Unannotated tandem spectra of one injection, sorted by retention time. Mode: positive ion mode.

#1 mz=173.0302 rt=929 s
80.9930; 4 | 97.0078; 7 | 99.0034; 31 | 100.1121; 3 | 104.0087; 6 | 122.0194; 84 | 126.9984; 3 | 128.1436; 3 | 132.0037; 24 | 145.0355; 3 | 150.0144; 100 | 173.0299; 7

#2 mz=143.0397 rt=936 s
56.9652; 38 | 61.0075; 7 | 70.0127; 34 | 79.0180; 100 | 88.0234; 40 | 100.1122; 3 | 114.1153; 8 | 120.0241; 6

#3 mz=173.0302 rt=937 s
78.9972; 3 | 80.9929; 13 | 99.0034; 21 | 104.0089; 12 | 122.0193; 72 | 132.0037; 26 | 150.0142; 100

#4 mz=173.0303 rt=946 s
80.9929; 4 | 97.0077; 8 | 99.0035; 29 | 100.1121; 6 | 104.0087; 6 | 122.0195; 75 | 126.9982; 4 | 132.0038; 24 | 145.0354; 4 | 150.0144; 100 | 173.0299; 7

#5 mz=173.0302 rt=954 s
80.9927; 5 | 97.0079; 7 | 99.0034; 31 | 100.1124; 5 | 104.0086; 6 | 122.0194; 79 | 126.9986; 3 | 132.0038; 21 | 145.0351; 4 | 150.0144; 100 | 173.0306; 8

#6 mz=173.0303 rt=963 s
80.9932; 4 | 97.0078; 6 | 99.0035; 29 | 100.1121; 4 | 104.0085; 6 | 122.0195; 76 | 128.1440; 3 | 132.0037; 21 | 141.0702; 8 | 145.0353; 5 | 150.0144; 100 | 173.0304; 9

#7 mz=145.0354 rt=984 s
60.9579; 2 | 60.9870; 4 | 62.9294; 7 | 72.0091; 3 | 78.9972; 5 | 80.9930; 3 | 81.0144; 6 | 90.0197; 3 | 97.0078; 18 | 99.0034; 7 | 100.1123; 6 | 104.0088; 5 | 121.9665; 16 | 122.0195; 100 | 145.0355; 8

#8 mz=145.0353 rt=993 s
60.9581; 4 | 62.9294; 12 | 72.0092; 3 | 78.9972; 6 | 80.9929; 4 | 81.0145; 9 | 90.0197; 3 | 97.0078; 22 | 99.0033; 6 | 100.1123; 9 | 104.0090; 4 | 117.0700; 3 | 121.9664; 25 | 122.0195; 100 | 145.0355; 9

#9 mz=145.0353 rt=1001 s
60.9581; 4 | 62.9294; 20 | 72.0093; 4 | 78.9972; 6 | 81.0145; 12 | 90.0199; 4 | 97.0078; 19 | 99.0036; 7 | 100.1122; 13 | 103.9557; 4 | 104.0089; 4 | 121.9664; 43 | 122.0194; 100 | 145.0356; 8

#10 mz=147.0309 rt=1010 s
64.9276; 4 | 78.9973; 5 | 97.0078; 8 | 99.0034; 4 | 106.0045; 3 | 119.0859; 2 | 122.0193; 3 | 123.9646; 11 | 124.0152; 100 | 142.0258; 16 | 147.0311; 12

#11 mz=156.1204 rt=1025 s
59.0316; 11 | 60.0248; 2 | 75.0262; 5 | 77.0418; 30 | 87.0627; 5 | 93.0366; 5 | 105.0732; 100 | 133.1044; 27

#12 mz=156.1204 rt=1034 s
59.0315; 7 | 62.9899; 4 | 75.0262; 3 | 77.0419; 37 | 81.0005; 3 | 87.0624; 6 | 93.0368; 12 | 100.0577; 3 | 105.0732; 100 | 115.0941; 3 | 128.0894; 12 | 133.1045; 27 | 156.1206; 5

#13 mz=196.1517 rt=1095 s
61.0108; 28 | 62.9900; 5 | 73.0469; 23 | 75.0262; 6 | 79.0211; 4 | 81.0700; 19 | 89.0417; 6 | 91.0575; 100 | 93.0367; 3 | 105.0731; 10 | 107.0524; 11 | 114.0732; 3 | 145.1041; 3 | 155.1252; 4 | 173.1359; 77 | 196.1518; 17

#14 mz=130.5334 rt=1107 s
68.9935; 4 | 72.9372; 4 | 77.9989; 23 | 87.0042; 100 | 90.9477; 3 | 96.0095; 6 | 113.9639; 33

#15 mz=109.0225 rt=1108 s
67.0545; 6 | 67.9961; 3 | 70.9420; 3 | 74.9978; 3 | 77.0012; 23 | 81.0701; 3 | 86.0065; 100 | 88.9524; 6 | 95.0119; 8 | 106.9629; 3 | 109.0223; 3

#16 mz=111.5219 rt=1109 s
88.0044; 46 | 89.0020; 100 | 98.0074; 24 | 100.0112; 45 | 104.0851; 23

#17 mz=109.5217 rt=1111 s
65.9925; 4 | 68.9936; 3 | 71.9404; 3 | 72.9375; 3 | 74.9978; 13 | 77.9988; 18 | 86.0064; 3 | 87.0042; 100 | 90.9478; 3 | 96.0091; 2 | 98.0137; 7

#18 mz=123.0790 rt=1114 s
81.0266; 2 | 81.0700; 12 | 82.0528; 100 | 86.0706; 2 | 123.0805; 46

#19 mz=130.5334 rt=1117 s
68.9935; 5 | 72.9371; 2 | 77.9989; 32 | 87.0042; 100 | 90.9478; 3 | 108.9584; 2 | 110.0201; 6 | 113.9638; 30

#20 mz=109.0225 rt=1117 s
51.0790; 3 | 64.9229; 3 | 67.0547; 6 | 77.0014; 26 | 86.0066; 100 | 95.0119; 6 | 99.9441; 3

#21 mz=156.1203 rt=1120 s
59.0315; 13 | 75.0261; 4 | 77.0418; 32 | 87.0626; 11 | 93.0370; 4 | 105.0732; 100 | 115.0944; 5 | 123.0836; 3 | 128.0892; 3 | 133.1047; 28

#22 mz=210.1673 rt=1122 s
59.0316; 28 | 61.0108; 21 | 63.0263; 6 | 71.0135; 3 | 75.0263; 27 | 77.0419; 69 | 79.0213; 35 | 80.1137; 3 | 81.0003; 4 | 81.0701; 13 | 83.0859; 4 | 87.0562; 3 | 87.0627; 4 | 93.0369; 40 | 95.0158; 13 | 100.0581; 5 | 105.0732; 67 | 117.0733; 14 | 128.0891; 12 | 145.1038; 12 | 187.1514; 100 | 210.1680; 28

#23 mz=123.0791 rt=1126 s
67.0545; 5 | 81.0702; 9 | 82.0527; 100 | 123.0804; 34

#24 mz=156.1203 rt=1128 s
59.0316; 16 | 75.0262; 6 | 77.0419; 33 | 87.0627; 6 | 88.0733; 3 | 93.0368; 3 | 105.0732; 100 | 133.1046; 29

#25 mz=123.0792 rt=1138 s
82.0527; 100 | 123.0801; 13

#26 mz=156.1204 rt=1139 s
55.0339; 2 | 59.0315; 13 | 75.0265; 4 | 77.0419; 29 | 87.0626; 6 | 93.0366; 4 | 96.9359; 3 | 105.0732; 100 | 128.0890; 5 | 133.1046; 32

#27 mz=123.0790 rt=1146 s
81.0701; 10 | 82.0527; 100 | 123.0804; 25

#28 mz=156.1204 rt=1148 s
59.0221; 3 | 59.0315; 14 | 75.0263; 4 | 77.0419; 28 | 87.0626; 11 | 93.0364; 4 | 105.0732; 100 | 109.0686; 3 | 115.0944; 3 | 133.0947; 4 | 133.1039; 27

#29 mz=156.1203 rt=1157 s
59.0314; 6 | 62.9900; 4 | 75.0264; 4 | 77.0419; 39 | 81.0004; 4 | 87.0625; 7 | 93.0369; 16 | 98.0475; 2 | 100.0577; 3 | 105.0732; 100 | 115.0942; 6 | 121.0682; 2 | 123.0837; 2 | 128.0891; 15 | 133.1045; 27 | 156.1212; 4

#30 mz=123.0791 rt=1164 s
81.0697; 7 | 82.0526; 100 | 117.0548; 7 | 123.0809; 33

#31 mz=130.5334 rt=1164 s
68.9935; 4 | 72.9372; 2 | 77.9989; 30 | 87.0042; 100 | 90.9478; 4 | 96.0095; 4 | 108.9585; 2 | 110.0202; 7 | 113.9638; 29

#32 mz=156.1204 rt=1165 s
59.0315; 8 | 62.9900; 5 | 75.0263; 4 | 77.0419; 42 | 81.0006; 4 | 87.0626; 7 | 93.0369; 12 | 98.0477; 7 | 100.0578; 3 | 105.0732; 100 | 110.0718; 2 | 115.0943; 5 | 121.0678; 2 | 128.0893; 11 | 133.1045; 26 | 139.0746; 4 | 156.1207; 5

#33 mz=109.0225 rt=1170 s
67.0545; 8 | 67.9960; 2 | 70.9421; 4 | 77.0012; 28 | 86.0066; 100 | 88.9526; 5 | 95.0118; 7 | 106.9633; 2

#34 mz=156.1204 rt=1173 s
59.0315; 6 | 62.9900; 5 | 75.0263; 4 | 77.0419; 37 | 81.0005; 4 | 87.0625; 5 | 93.0368; 12 | 98.0477; 2 | 100.0578; 3 | 105.0732; 100 | 115.0944; 5 | 128.0892; 13 | 133.1045; 25 | 156.1208; 6

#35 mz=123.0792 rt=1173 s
82.0527; 100 | 97.9085; 2 | 123.0798; 15

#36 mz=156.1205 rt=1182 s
59.0315; 8 | 62.9900; 5 | 75.0263; 3 | 77.0418; 37 | 81.0004; 3 | 87.0627; 6 | 93.0369; 9 | 100.0579; 2 | 105.0732; 100 | 115.0940; 4 | 128.0892; 12 | 133.1044; 30 | 156.1208; 5

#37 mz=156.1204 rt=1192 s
59.0314; 5 | 62.9900; 4 | 75.0262; 3 | 77.0419; 32 | 81.0004; 4 | 87.0625; 6 | 93.0368; 12 | 98.0477; 12 | 100.0578; 3 | 105.0732; 100 | 110.0716; 4 | 115.0944; 4 | 121.0682; 2 | 128.0893; 13 | 133.1045; 30 | 139.0742; 7 | 156.1205; 4

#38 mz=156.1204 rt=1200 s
59.0316; 11 | 62.9901; 4 | 65.0143; 2 | 71.0369; 3 | 75.0265; 4 | 77.0419; 37 | 87.0628; 7 | 93.0368; 4 | 98.0477; 12 | 105.0732; 100 | 115.0944; 3 | 133.1045; 32 | 139.0745; 4 | 152.1483; 3

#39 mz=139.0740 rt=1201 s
57.0213; 12 | 98.0477; 100 | 130.1265; 8 | 139.0751; 15

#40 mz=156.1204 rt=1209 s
59.0315; 7 | 62.9901; 5 | 75.0264; 3 | 77.0419; 40 | 81.0005; 4 | 87.0625; 6 | 93.0369; 12 | 100.0578; 3 | 105.0732; 100 | 115.0942; 4 | 121.0677; 3 | 128.0892; 13 | 133.1045; 25 | 156.1211; 5

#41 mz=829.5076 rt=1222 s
98.0283; 4 | 227.1257; 5 | 260.9682; 5 | 349.0989; 4 | 451.3008; 4 | 520.1503; 4 | 656.9353; 4 | 669.2360; 5 | 702.4337; 16 | 743.4365; 41 | 811.4958; 18 | 829.5066; 100

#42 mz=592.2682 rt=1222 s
66.0084; 6 | 67.9086; 5 | 113.9346; 6 | 459.2195; 11 | 592.2695; 100

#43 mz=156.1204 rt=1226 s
59.0316; 17 | 66.9687; 3 | 77.0418; 32 | 87.0625; 6 | 93.0366; 5 | 98.0478; 30 | 105.0733; 100 | 115.0940; 5 | 115.8750; 4 | 133.1046; 27 | 139.0739; 9

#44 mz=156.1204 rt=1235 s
59.0314; 6 | 62.9900; 3 | 69.0450; 4 | 77.0419; 31 | 81.0005; 4 | 87.0624; 5 | 93.0368; 12 | 98.0477; 18 | 105.0732; 100 | 110.0716; 4 | 114.0664; 4 | 115.0943; 4 | 128.0894; 11 | 133.1045; 29 | 139.0742; 15 | 156.1214; 3

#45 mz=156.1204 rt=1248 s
59.0317; 5 | 62.9901; 3 | 77.0419; 39 | 81.0004; 4 | 87.0626; 7 | 93.0369; 13 | 98.0475; 10 | 100.0577; 4 | 105.0732; 100 | 115.0946; 5 | 128.0891; 14 | 133.1045; 24 | 139.0744; 7 | 156.1206; 5

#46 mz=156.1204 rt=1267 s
59.0315; 9 | 62.9900; 4 | 75.0262; 6 | 77.0419; 38 | 87.0625; 6 | 97.0391; 4 | 98.0476; 27 | 105.0733; 100 | 115.0937; 6 | 128.0888; 4 | 133.1044; 29 | 139.0742; 18

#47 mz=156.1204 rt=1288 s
59.0315; 17 | 62.9901; 5 | 77.0420; 32 | 98.0475; 5 | 105.0733; 100 | 133.1045; 25 | 139.0739; 5

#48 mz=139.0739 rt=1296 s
54.9226; 5 | 57.0213; 8 | 58.0293; 5 | 65.0022; 5 | 76.0261; 5 | 88.9215; 5 | 98.0476; 100 | 98.0957; 5 | 122.0717; 6 | 139.0749; 10

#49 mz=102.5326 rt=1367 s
56.9653; 100 | 59.0066; 9 | 68.0086; 2 | 68.0116; 16 | 70.0127; 12 | 77.0173; 2 | 79.0181; 16 | 88.0233; 11

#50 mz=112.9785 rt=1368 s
71.9521; 18 | 90.0009; 100 | 99.0064; 51 | 107.8508; 4

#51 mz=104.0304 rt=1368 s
56.0451; 4 | 60.0810; 5 | 60.9580; 100 | 72.0091; 19 | 81.0145; 42 | 90.0197; 20

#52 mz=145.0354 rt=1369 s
60.9580; 2 | 60.9868; 7 | 62.9294; 28 | 78.9972; 10 | 80.9927; 5 | 81.0145; 9 | 90.0199; 3 | 97.0078; 10 | 99.0035; 3 | 103.9557; 4 | 104.0087; 6 | 121.9663; 56 | 122.0195; 100 | 145.0354; 3

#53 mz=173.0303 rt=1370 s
60.9869; 3 | 78.9974; 3 | 80.9928; 9 | 97.0078; 4 | 99.0035; 26 | 104.0088; 10 | 108.9879; 2 | 122.0195; 74 | 126.9984; 3 | 132.0038; 24 | 145.0353; 3 | 150.0145; 100 | 173.0310; 5

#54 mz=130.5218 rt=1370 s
67.9352; 14 | 68.9936; 3 | 72.9373; 4 | 76.0016; 4 | 77.9989; 23 | 85.0071; 35 | 85.9457; 3 | 87.0042; 100 | 94.0123; 3 | 96.0095; 8 | 108.0232; 3 | 113.9639; 35 | 126.9722; 15

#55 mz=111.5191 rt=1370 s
53.0172; 4 | 55.9106; 4 | 67.9903; 9 | 78.9992; 8 | 79.9967; 8 | 88.0045; 98 | 89.0022; 100 | 91.0063; 7 | 97.0096; 47 | 98.0073; 41 | 100.0108; 35

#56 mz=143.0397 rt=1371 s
56.9652; 29 | 61.0075; 7 | 70.0128; 40 | 79.0181; 100 | 88.0234; 15 | 102.0341; 4 | 120.0238; 3

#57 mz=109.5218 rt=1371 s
65.9925; 18 | 68.9938; 3 | 71.9405; 10 | 72.9373; 3 | 74.9978; 46 | 77.9990; 15 | 84.0030; 10 | 87.0043; 100 | 89.0081; 3 | 90.9478; 4 | 96.0096; 6 | 98.0137; 3

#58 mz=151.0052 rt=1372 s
68.9524; 48 | 68.9824; 14 | 82.0139; 19 | 86.9930; 33 | 87.0044; 13 | 100.0245; 58 | 105.0035; 53 | 110.0089; 14 | 113.9639; 5 | 118.0350; 21 | 118.9839; 6 | 123.0141; 11 | 123.0401; 3 | 127.9892; 3 | 128.0195; 100 | 146.0300; 24

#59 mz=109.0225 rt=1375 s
67.9962; 4 | 77.0012; 19 | 86.0066; 100 | 88.9523; 3 | 95.0118; 5

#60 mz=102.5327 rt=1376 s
56.9653; 100 | 59.0036; 5 | 59.0066; 12 | 68.0120; 15 | 70.0129; 6 | 75.0027; 3 | 77.0171; 7 | 79.0181; 21 | 88.0232; 6 | 88.9884; 3

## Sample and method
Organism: Camellia sinensis
Acquired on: Thermo Q-Exactive Focus
Time: 4 years storage
Factory: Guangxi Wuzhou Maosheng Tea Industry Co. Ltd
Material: dark tea leaves
Treatment: Liubao tea
Study: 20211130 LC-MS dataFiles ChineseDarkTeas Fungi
